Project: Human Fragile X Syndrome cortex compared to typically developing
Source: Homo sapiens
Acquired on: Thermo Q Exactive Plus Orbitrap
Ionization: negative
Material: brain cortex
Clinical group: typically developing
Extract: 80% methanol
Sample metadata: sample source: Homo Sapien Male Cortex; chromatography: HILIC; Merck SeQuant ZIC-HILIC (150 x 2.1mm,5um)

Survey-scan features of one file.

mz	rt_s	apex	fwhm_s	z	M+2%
89.023	229	2.3e6	7	-	-
166.053	229	8.5e5	26	-	-
177.022	230	3.8e5	28	-	-
106.040	232	1.7e6	13	-	-
192.033	232	5.9e5	32	-	-
107.035	232	5.0e5	13	-	-
83.024	232	3.9e5	10	-	-
76.969	233	3.9e5	6	-	-
111.019	239	6.6e6	19	1	1
94.979	239	1.1e6	16	-	-
187.108	242	4.8e5	54	-	-
252.088	242	3.7e5	32	-	-
212.002	243	5.7e5	16	1	5
76.969	246	4.0e5	7	-	-
89.023	248	2.3e6	19	-	-
88.039	248	4.2e5	32	-	-
249.063	252	5.7e5	19	1	-
132.011	254	4.6e5	7	-	-
76.969	254	3.8e5	6	-	-
103.039	258	2.2e6	32	-	-
217.119	258	6.0e5	36	1	-
89.023	259	2.3e6	6	-	-
132.011	265	8.7e5	17	1	-
166.053	265	8.2e5	20	-	-
160.061	265	6.4e5	39	-	-
88.039	267	5.7e5	12	-	-
102.055	269	4.8e5	13	-	-
94.979	271	1.1e6	20	-	-
76.969	274	4.1e5	20	-	-
110.975	275	4.3e5	7	-	-
103.039	277	4.7e5	6	-	-
130.050	277	4.3e5	6	-	-
218.103	279	8.9e6	42	1	-
102.055	279	4.7e5	10	-	-
112.050	281	6.0e6	24	-	-
142.050	281	7.4e5	26	-	-
94.979	282	1.1e6	20	-	-
88.039	282	6.0e5	39	-	-
130.050	284	5.6e5	7	-	-
188.056	284	4.3e5	29	1	-
462.174	285	6.4e5	13	1	5
82.953	290	1.0e6	7	-	-
130.050	290	5.5e5	6	-	-
173.092	290	3.8e5	51	1	-
166.053	291	7.4e5	10	-	-
166.017	291	6.8e5	20	1	5
164.071	292	1.9e7	19	1	-
89.023	292	3.5e6	4	-	-
147.044	292	9.3e5	20	1	-
279.039	292	7.8e5	17	1	34
243.062	293	2.4e6	19	-	-
408.141	293	2.1e6	14	1	3
111.019	294	6.0e6	22	1	-
190.071	294	1.7e6	26	-	-
306.058	294	7.4e5	16	1	-
84.950	294	5.0e5	10	-	-
487.132	294	4.2e5	16	1	5
495.118	294	6.7e5	20	1	4
425.121	295	7.4e5	16	1	-
181.050	297	2.8e6	20	1	-
82.953	297	1.4e6	11	-	-
146.045	297	5.4e5	34	-	-
327.024	297	5.1e5	14	1	38
179.020	298	3.7e5	23	1	-
89.023	300	3.4e7	6	-	-
106.040	300	1.5e6	9	-	-
107.035	300	5.5e5	9	-	-
94.979	301	1.1e6	11	-	-
92.024	301	7.5e5	7	-	-
76.969	301	4.5e5	16	-	-
178.017	304	7.1e6	23	-	-
103.039	304	2.5e6	21	1	-
112.050	304	1.9e6	6	-	-
379.101	304	1.0e6	13	1	2
341.080	304	9.0e5	14	1	-
89.023	305	7.5e7	7	-	-
92.024	305	1.3e6	4	-	-
221.012	310	1.5e6	3	1	-
201.057	310	8.7e5	21	-	-
128.034	310	5.8e5	14	-	-
76.969	310	4.5e5	23	-	-
71.012	310	3.8e5	10	-	-
89.023	311	1.1e8	7	-	-
92.024	312	2.0e6	8	1	-
103.039	314	1.9e6	6	-	-
71.012	314	5.1e5	7	-	-
135.030	315	4.9e7	21	1	-
188.060	315	3.1e6	18	1	25
112.050	315	1.4e6	6	-	-
136.027	315	7.9e5	20	-	-
203.103	315	5.3e5	37	-	-
189.057	317	1.2e7	18	1	1
293.052	317	2.4e6	21	1	-
131.090	317	1.6e6	10	-	-
199.037	317	1.4e6	34	-	-
157.012	317	8.0e5	31	-	-
160.061	317	5.1e5	36	-	-
329.037	317	4.8e5	16	1	7
89.023	318	2.4e8	11	-	-
92.024	318	1.9e6	4	-	-
